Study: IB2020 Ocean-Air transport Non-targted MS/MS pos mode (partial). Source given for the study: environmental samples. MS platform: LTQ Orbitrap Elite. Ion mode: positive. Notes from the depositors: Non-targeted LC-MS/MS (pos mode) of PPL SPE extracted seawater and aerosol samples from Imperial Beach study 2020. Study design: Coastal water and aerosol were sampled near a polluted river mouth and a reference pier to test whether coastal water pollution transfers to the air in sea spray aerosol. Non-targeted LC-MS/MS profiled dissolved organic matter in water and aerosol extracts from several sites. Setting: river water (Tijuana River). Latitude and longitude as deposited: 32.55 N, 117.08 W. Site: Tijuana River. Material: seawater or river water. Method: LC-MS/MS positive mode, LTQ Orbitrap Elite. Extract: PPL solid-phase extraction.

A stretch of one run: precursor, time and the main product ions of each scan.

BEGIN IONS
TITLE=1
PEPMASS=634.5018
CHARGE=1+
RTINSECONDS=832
283.262 3
297.239 5
309.279 3
339.250 4
392.276 49
393.279 23
616.489 3
617.491 3
634.504 100
END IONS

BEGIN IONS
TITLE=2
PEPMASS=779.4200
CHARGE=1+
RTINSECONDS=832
78.991 1
114.041 1
117.030 1
133.850 1
176.065 1
214.268 1
396.737 1
475.040 1
491.489 1
554.800 1
659.459 2
666.445 1
772.313 1
779.416 100
END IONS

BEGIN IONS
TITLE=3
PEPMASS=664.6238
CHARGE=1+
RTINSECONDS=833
309.278 95
311.293 100
664.617 5
END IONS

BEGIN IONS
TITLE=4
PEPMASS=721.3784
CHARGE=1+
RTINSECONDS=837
136.989 2
268.826 2
314.085 2
369.742 2
399.090 3
413.100 2
416.970 2
421.084 2
459.041 2
487.840 2
502.841 2
601.417 5
699.502 2
721.377 100
END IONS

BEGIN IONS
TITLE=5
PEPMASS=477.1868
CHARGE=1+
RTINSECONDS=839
395.129 5
411.127 12
413.139 6
431.152 33
436.155 5
449.163 100
454.169 29
472.179 26
477.186 7
END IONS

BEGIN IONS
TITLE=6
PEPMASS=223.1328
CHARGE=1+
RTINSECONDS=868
117.054 17
131.085 8
145.101 11
149.059 7
149.095 24
163.075 16
163.111 26
163.147 12
177.127 7
181.085 7
191.106 29
205.121 17
205.158 11
223.129 100
END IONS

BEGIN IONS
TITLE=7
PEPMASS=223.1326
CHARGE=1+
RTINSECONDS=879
117.054 23
121.100 8
145.101 14
149.060 7
149.095 24
163.075 13
163.111 26
163.148 7
177.127 7
191.106 29
205.085 8
205.122 14
205.157 13
223.129 100
END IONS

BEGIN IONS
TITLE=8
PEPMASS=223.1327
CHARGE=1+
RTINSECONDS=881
117.054 21
121.100 8
135.080 10
145.100 12
149.059 9
149.095 23
163.075 16
163.111 26
163.147 10
181.085 9
191.105 28
205.121 16
205.157 9
223.129 100
END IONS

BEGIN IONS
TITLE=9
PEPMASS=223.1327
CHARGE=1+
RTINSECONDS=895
109.064 9
117.054 24
131.085 9
145.101 14
149.059 9
149.095 23
163.075 17
163.111 23
163.148 8
177.127 10
191.106 33
205.122 18
205.159 10
223.129 100
END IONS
